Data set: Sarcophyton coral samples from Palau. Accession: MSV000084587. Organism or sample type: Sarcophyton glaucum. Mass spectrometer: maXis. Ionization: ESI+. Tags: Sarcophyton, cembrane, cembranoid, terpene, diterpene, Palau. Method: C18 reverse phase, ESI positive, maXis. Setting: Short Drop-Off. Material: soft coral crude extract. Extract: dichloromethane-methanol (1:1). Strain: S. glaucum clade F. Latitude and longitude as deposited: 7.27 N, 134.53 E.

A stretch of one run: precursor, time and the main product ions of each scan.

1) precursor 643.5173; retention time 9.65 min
#M/Z,Height
81.0352,3
95.0528,3
109.0712,4
119.0552,3
123.0895,3
245.2117,4
256.2491,3
262.2386,72
263.2419,16
264.2537,8
280.2503,27
281.2522,5
334.2997,3
341.2014,3
353.1998,21
354.2054,24
355.2123,3
356.1887,8
357.1930,6
385.2243,8
389.2266,4
500.4802,95
501.4836,40
502.4929,15
503.5013,4
518.4897,100
519.4953,37
520.5026,15
521.5016,4
581.4553,5
625.5067,4
640.4452,49
641.4653,36

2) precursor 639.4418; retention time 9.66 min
#M/Z,Height
133.0755,4
262.2377,24
263.2415,3
280.2490,8
309.2067,4
325.2022,2
334.3009,3
353.2000,74
354.2043,15
355.2161,3
356.1875,5
367.1807,5
383.2130,9
384.2113,3
385.2267,8
500.4803,42
501.4867,5
518.4904,38
519.4955,5
579.4429,3
580.4338,3
581.4430,5
636.4418,2
637.4375,10
639.4418,100

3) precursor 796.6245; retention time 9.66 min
#M/Z,Height
104.0761,13
132.0749,7
184.0523,100
185.0556,7
796.6235,7

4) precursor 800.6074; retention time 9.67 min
#M/Z,Height
104.0764,19
105.0808,1
132.0748,9
178.0842,2
184.0523,35
185.0557,4
472.3582,1
797.6362,3
800.6067,100

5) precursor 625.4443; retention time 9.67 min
#M/Z,Height
339.1831,4
369.1954,30
370.1995,7
371.2099,3
373.2279,3
475.9892,3
477.9885,5
540.0052,12
558.0174,4
622.0289,100
623.0308,23
623.4302,3
625.4436,20

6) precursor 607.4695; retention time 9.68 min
#M/Z,Height
84.9957,1
109.0712,1
119.0592,1
121.0724,1
123.0883,1
147.0910,1
149.0698,1
159.0905,1
161.1073,1
179.0820,1
187.0920,1
297.1947,1
299.1917,1
301.2054,2
302.2028,1
303.2174,13
304.2220,3
305.2183,1
310.2999,1
319.2140,1
320.2163,1
327.2241,1
339.1827,1
351.1821,1
352.1866,1
353.1992,1
353.2568,1
354.1998,1
355.1770,2
355.2142,1
356.2210,1
592.6038,1
604.4569,2
604.4938,2
605.4208,6
607.4691,100

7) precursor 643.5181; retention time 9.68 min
#M/Z,Height
95.0519,4
109.0723,4
119.0567,4
126.0032,5
133.0739,4
161.1078,3
245.2108,5
256.2484,4
262.2390,70
263.2410,16
264.2526,11
280.2510,25
281.2518,7
325.2040,4
334.3042,5
353.1990,9
354.2039,7
355.2154,4
356.1880,3
357.1938,6
384.2144,3
385.2270,11
387.2066,4
500.4797,97
501.4836,40
502.4968,18
503.4909,3
518.4907,100
519.4943,35
520.5021,17
581.4498,11
582.4542,7
625.5070,3
640.4492,24
640.5248,3
641.4686,54

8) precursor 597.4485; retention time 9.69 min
#M/Z,Height
133.0740,1
285.2049,1
323.1901,1
338.1695,1
339.1825,13
340.1864,3
341.1989,14
342.2015,4
343.2151,6
345.2313,6
346.2351,1
537.4251,10
538.4282,3
579.4382,1
594.4151,1
595.4336,30
597.4483,100

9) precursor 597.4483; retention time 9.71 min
#M/Z,Height
81.0337,1
109.0711,2
173.1091,1
277.1703,2
289.1639,2
323.1925,2
325.2036,1
339.1838,16
340.1878,4
341.1992,25
342.2026,7
343.2147,15
344.2180,4
345.2287,5
537.4211,5
538.4269,2
539.4027,2
553.4596,2
579.4385,2
581.4536,1
594.4245,3
594.5062,2
595.3120,2
595.4326,45
597.4488,100

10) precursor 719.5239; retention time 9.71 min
#M/Z,Height
104.0771,2
184.0521,55
185.0546,4
349.1904,2
350.1930,2
377.2009,2
411.2084,2
449.2610,11
450.2616,3
451.2766,20
452.2804,8
463.2410,4
465.2583,26
466.2611,7
571.4626,3
573.4474,6
574.4527,4
617.4539,2
645.4483,3
716.5278,5
716.5670,6
717.5096,56
719.5221,100

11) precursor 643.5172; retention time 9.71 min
#M/Z,Height
95.0537,7
97.0689,5
133.0758,6
147.0923,5
256.2491,8
262.2384,61
263.2425,17
264.2525,13
280.2508,31
281.2552,6
325.2049,5
334.2988,5
341.1979,6
353.1986,14
354.2048,14
356.1816,5
383.2106,4
384.2194,5
385.2253,31
386.2286,7
387.2038,10
387.2422,4
417.3008,5
500.4799,77
501.4822,40
502.4926,17
518.4896,100
519.4957,37
520.5034,23
580.4403,6
581.4567,13
582.4579,6
583.4625,6
625.5045,6
640.4577,39
641.4717,90

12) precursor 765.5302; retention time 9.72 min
#M/Z,Height
184.0522,6
185.0545,1
301.1995,1
353.2006,8
354.2038,2
359.2473,1
361.2253,2
433.2664,3
449.2624,4
450.2660,1
509.2846,7
510.2886,2
511.3141,1
705.5075,12
706.5123,6
707.5124,2
763.4957,8
765.5298,100

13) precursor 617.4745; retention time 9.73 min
#M/Z,Height
119.0579,1
301.2032,8
302.2049,2
331.9428,1
359.2116,6
361.2260,35
362.2300,7
393.9639,3
413.9713,2
415.9668,2
455.9808,3
475.9923,3
477.9847,4
540.0039,15
555.4406,3
557.4510,18
558.0139,4
558.4543,6
559.4586,2
614.4504,4
614.5230,4
615.4581,18
615.5872,1
617.4737,100

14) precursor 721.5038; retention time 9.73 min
#M/Z,Height
95.0527,1
104.0762,2
119.0554,1
135.0908,1
137.0338,2
147.0913,1
175.0529,3
177.0687,1
181.0641,1
184.0521,6
185.0553,1
189.0683,1
201.0705,1
327.2174,1
433.2660,1
433.2987,1
449.2654,1
450.2639,1
451.2783,2
452.2763,1
463.2397,5
464.2452,2
465.2579,18
466.2612,8
467.2705,1
467.3094,1
557.3867,1
569.4594,2
570.4550,1
571.4680,4
572.4805,2
647.4171,1
718.5090,7
718.6222,1
719.5198,13
721.5031,100

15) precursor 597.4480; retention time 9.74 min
#M/Z,Height
121.0739,3
177.0660,2
277.1638,4
317.1987,4
323.1905,3
339.1843,22
340.1851,6
341.1987,42
342.2031,9
343.2147,26
344.2154,3
345.2329,3
369.1924,3
537.4196,2
579.4361,3
594.4210,4
595.3151,2
595.4319,61
597.4475,100

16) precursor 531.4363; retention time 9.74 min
#M/Z,Height
91.0215,4
121.0732,7
123.0142,3
134.0750,3
143.0585,3
145.0735,4
147.0965,4
149.0728,4
157.0774,3
181.0610,3
184.8678,4
185.1107,6
195.0783,3
197.0570,4
197.1124,3
221.0594,3
237.1320,3
255.1024,4
267.1960,3
273.1653,6
275.1514,10
277.1655,19
285.2100,5
288.1852,3
289.1634,3
303.1801,4
303.2179,14
304.2195,3
363.0992,3
399.2149,3
473.3901,21
474.4046,3
528.4318,5
529.3176,3
529.4203,60
531.4370,100

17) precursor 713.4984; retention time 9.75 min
#M/Z,Height
184.0523,5
187.0921,1
213.1100,1
297.1732,1
329.2006,1
349.1889,1
369.1956,18
370.1990,4
371.2030,1
387.2076,2
429.2198,9
430.2233,2
653.4757,5
654.4794,2
710.5355,1
711.5400,1
713.4984,100

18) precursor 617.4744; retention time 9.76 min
#M/Z,Height
93.0378,2
107.0545,2
121.0729,2
147.0899,2
149.1093,2
159.0927,2
171.0937,2
183.0946,2
185.1109,2
187.1290,2
269.9190,2
299.1934,3
301.2007,9
331.9462,2
353.9469,2
359.1725,2
359.2104,5
360.2253,2
361.2256,40
362.2299,9
393.9626,5
413.9710,3
415.9644,3
455.9812,3
457.9800,2
475.9883,6
477.9839,11
540.0039,23
557.4525,24
558.0162,8
558.4574,11
559.4583,4
614.4633,5
614.5416,5
615.4615,24
617.4744,100

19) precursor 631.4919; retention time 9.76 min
#M/Z,Height
127.0475,7
169.0786,9
171.0953,7
181.0780,6
185.0747,7
185.1119,5
187.0916,7
195.0964,13
197.0759,19
209.1158,5
213.1099,17
223.0945,6
237.1483,5
245.1387,6
253.1415,9
255.1586,6
269.1755,5
279.1609,17
297.1744,28
298.1746,5
311.1898,13
315.1823,6
325.2047,5
329.1995,21
330.2018,5
347.2133,9
359.2115,5
371.2083,9
372.2156,8
373.2270,57
374.2311,16
628.4582,17
628.6134,11
629.4695,100
629.6162,7
631.4845,27

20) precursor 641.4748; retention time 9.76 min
#M/Z,Height
95.0531,3
123.0887,2
149.1073,2
262.2386,21
263.2406,3
264.2533,3
280.2491,8
323.1895,3
325.2019,3
339.1817,2
353.1991,14
354.2037,4
356.1857,4
357.1952,2
383.2133,10
384.2223,2
385.2269,34
386.2281,10
387.2042,4
387.2389,3
500.4804,31
501.4835,10
502.4937,4
518.4908,32
519.4917,5
520.5070,5
579.4340,4
580.4410,2
581.4545,6
582.4529,3
583.4554,3
625.5040,3
638.4587,5
638.5322,8
639.4532,39
641.4738,100

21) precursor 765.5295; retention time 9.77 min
#M/Z,Height
86.0632,4
133.0737,4
146.9577,4
175.1255,4
184.0519,61
185.0548,3
285.2168,4
286.2327,4
321.3049,4
339.1810,4
353.2000,100
354.2028,26
355.2118,5
359.2500,8
361.2687,5
433.2664,34
434.2713,8
507.1685,4
507.2641,7
509.2838,7
510.2957,4
522.4578,3
595.4360,5
703.4941,3
705.4963,12
706.5050,6
707.4969,8
708.5021,3
709.5096,5
762.5311,7
762.5991,4
762.6484,4
763.3851,4
763.4956,88
763.6224,3
765.5295,82

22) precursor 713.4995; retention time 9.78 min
#M/Z,Height
137.0686,1
161.0717,1
169.0783,1
184.0524,12
205.1021,1
213.1099,1
231.1197,1
297.1745,1
329.2025,1
330.2029,1
343.1790,1
349.1952,1
369.1958,19
370.1994,4
387.2086,3
429.2196,9
430.2224,3
585.5252,1
653.4739,6
654.4814,2
710.4790,1
710.5429,2
710.6216,1
711.5413,5
711.6251,1
713.4987,100

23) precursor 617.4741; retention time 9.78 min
#M/Z,Height
159.0941,1
185.1127,1
289.9321,1
299.1877,1
301.1999,9
302.2090,2
331.9437,2
351.9521,1
359.2114,4
361.2277,16
362.2311,3
363.2374,1
365.1975,1
367.1734,1
393.9616,2
413.9700,2
415.9638,1
455.9841,3
457.9775,1
475.9884,3
477.9879,4
540.0047,12
555.4431,1
557.4530,32
558.0148,4
558.4554,14
559.4559,3
614.4492,4
614.5185,3
614.5989,1
615.4599,26
617.4744,100

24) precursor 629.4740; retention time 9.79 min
#M/Z,Height
371.2099,12
372.2163,3
373.2275,87
374.2304,19
375.2318,3
571.4667,3
626.4471,6
626.5170,10
627.4564,22
629.4750,100

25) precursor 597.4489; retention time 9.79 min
#M/Z,Height
95.0543,3
277.1664,5
323.1858,5
325.2016,4
339.1831,36
340.1853,4
341.1990,46
342.2010,9
343.2137,30
578.4277,3
594.4208,6
595.3313,3
595.4312,98
597.4481,100

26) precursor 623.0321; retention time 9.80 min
#M/Z,Height
289.9314,6
331.9444,9
333.9388,4
351.9512,6
353.9479,5
367.1791,12
369.1970,10
371.2101,6
393.9630,18
413.9689,11
415.9661,11
455.9851,12
457.9791,5
475.9919,17
477.9857,32
540.0039,75
541.0071,8
558.0146,27
619.4850,5
620.4798,4
621.4183,5
621.4753,5
623.0317,100

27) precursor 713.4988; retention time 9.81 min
#M/Z,Height
137.0695,1
169.0773,1
184.0525,10
187.0915,1
205.1044,1
213.1089,1
297.1758,1
329.2046,1
330.2016,1
343.1772,1
349.1887,1
369.1960,19
370.2009,5
371.2015,1
387.2058,2
388.2084,1
429.2211,7
430.2212,2
653.4752,5
654.4786,3
655.4843,1
710.5244,1
710.6301,1
711.5375,6
713.4984,100

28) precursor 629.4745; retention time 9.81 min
#M/Z,Height
169.0800,3
171.0938,4
195.0968,3
201.1055,3
213.1090,6
219.1217,3
279.1624,5
297.1719,6
323.1873,3
329.2016,6
329.2368,4
341.1993,3
369.1930,5
370.1990,4
371.2114,38
372.2155,12
373.2268,83
374.2304,16
375.2410,4
626.4483,16
626.5190,24
627.4534,62
627.5128,15
629.4736,100

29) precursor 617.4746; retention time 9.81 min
#M/Z,Height
93.0377,2
121.0718,3
145.0767,3
299.1870,3
301.2018,10
302.2039,2
317.1971,2
331.9465,3
357.1955,3
358.2000,2
359.2112,7
360.2157,2
361.2263,14
361.2757,4
362.2290,3
363.2431,2
367.1799,2
373.9568,2
393.9646,3
413.9714,4
415.9680,4
455.9810,3
475.9910,7
477.9849,7
540.0049,18
555.4362,6
556.4448,3
557.4518,41
558.0140,8
558.4566,16
559.4561,3
614.4509,9
614.5221,5
614.5952,3
615.4591,46
617.4750,100

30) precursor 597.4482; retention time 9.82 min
#M/Z,Height
107.0555,2
121.0710,2
147.0906,2
297.2790,3
313.2642,4
323.1881,5
325.2015,3
339.1838,29
339.2862,5
340.1863,6
341.1985,31
342.2013,6
343.2151,22
344.2207,4
345.1929,2
553.4545,2
577.4159,4
578.4216,2
579.4365,3
594.4187,7
595.2916,2
595.4329,65
597.4469,100

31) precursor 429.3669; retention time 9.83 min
#M/Z,Height
95.0538,4
135.0539,3
137.0702,5
139.0493,3
149.0718,15
159.0930,3
163.0886,19
165.0679,100
166.0705,11
175.0896,6
177.0697,18
177.1054,3
191.0856,18
205.1031,17
206.1061,4
219.1216,8
233.1371,3
247.1535,3
261.1718,3
429.3663,17

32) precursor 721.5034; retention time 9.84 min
#M/Z,Height
160.9980,4
315.2179,9
463.2431,5
465.2579,49
466.2593,14
467.2659,3
569.4513,15
570.4588,6
571.4684,100
572.4720,35
573.4748,9
719.4888,16
721.5032,90

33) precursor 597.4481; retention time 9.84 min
#M/Z,Height
93.0377,2
95.0528,2
119.0569,2
121.0718,2
147.0903,2
161.1112,3
238.2352,2
265.1629,2
267.1089,2
280.2532,2
297.2795,2
313.2610,4
323.1857,3
325.2044,2
337.1663,3
338.1725,4
339.1809,23
339.2859,6
340.1865,6
340.2979,2
341.2001,26
342.2041,6
343.2139,19
344.2176,4
345.1921,2
345.2289,2
371.2115,2
537.4240,2
577.4167,2
579.4458,3
581.4387,2
594.4238,7
595.2813,2
595.3360,3
595.4326,53
597.4484,100

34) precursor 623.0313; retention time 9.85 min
#M/Z,Height
289.9309,5
291.9244,4
331.9448,6
351.9474,6
353.9423,4
367.1804,10
369.1942,21
371.2101,5
393.9630,15
413.9696,8
415.9689,10
455.9834,13
475.9902,17
477.9844,27
478.9845,4
540.0043,77
541.0098,11
558.0138,23
619.4871,5
620.4618,5
621.4463,8
621.4922,8
623.0325,100

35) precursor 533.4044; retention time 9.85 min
#M/Z,Height
81.0345,4
119.0570,4
121.0716,4
123.0154,3
123.0891,6
147.0932,3
157.0776,5
159.0963,3
161.1109,10
169.0788,4
171.0940,4
173.1123,5
177.0691,3
177.1429,4
181.0797,4
183.0956,5
187.1252,3
197.1134,6
209.1190,5
211.0759,4
241.1823,3
255.1021,3
255.1945,3
260.2204,5
262.2389,13
265.1807,4
267.1964,5
277.1635,7
282.2655,5
444.3637,5
473.3947,10
513.3698,3
530.4163,8
531.3956,23
531.4341,27
533.4003,100

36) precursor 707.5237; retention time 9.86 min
#M/Z,Height
449.2614,6
450.2636,2
451.2780,33
452.2802,10
453.2833,2
705.5082,34
707.5236,100

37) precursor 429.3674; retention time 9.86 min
#M/Z,Height
137.0693,4
149.0712,11
159.0927,3
163.0893,15
165.0681,100
166.0709,10
175.0894,6
177.0696,15
187.0903,4
191.0856,19
192.0897,3
201.1082,3
205.1029,14
219.1197,8
233.1374,4
429.3677,13

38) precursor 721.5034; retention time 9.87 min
#M/Z,Height
104.0764,4
160.9960,4
184.0524,7
315.2168,12
327.2181,3
463.2386,9
465.2575,46
466.2604,15
467.2664,5
569.4525,24
570.4553,11
571.4684,100
572.4709,35
573.4776,6
718.4991,4
719.4921,28
721.5048,88

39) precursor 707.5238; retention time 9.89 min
#M/Z,Height
377.2011,1
449.2616,4
450.2651,1
451.2773,26
452.2808,7
453.2848,1
605.4528,1
633.4501,1
705.5076,22
707.5239,100

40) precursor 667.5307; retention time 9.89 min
#M/Z,Height
95.0536,4
107.0550,5
109.0709,9
121.0732,5
127.0845,5
133.0743,6
135.0905,9
137.0334,100
138.0367,9
147.0926,5
149.1077,3
151.0512,5
153.1043,7
161.1097,4
163.0524,6
175.0533,18
175.1257,8
177.0690,21
189.0701,20
189.1434,6
191.0862,6
193.1391,5
201.0718,7
201.1435,5
203.0867,16
207.1549,4
215.0889,9
217.1042,8
229.1060,6
243.1228,4
271.1555,12
325.2051,11
326.2100,3
393.2710,7
411.2826,38
412.2865,13
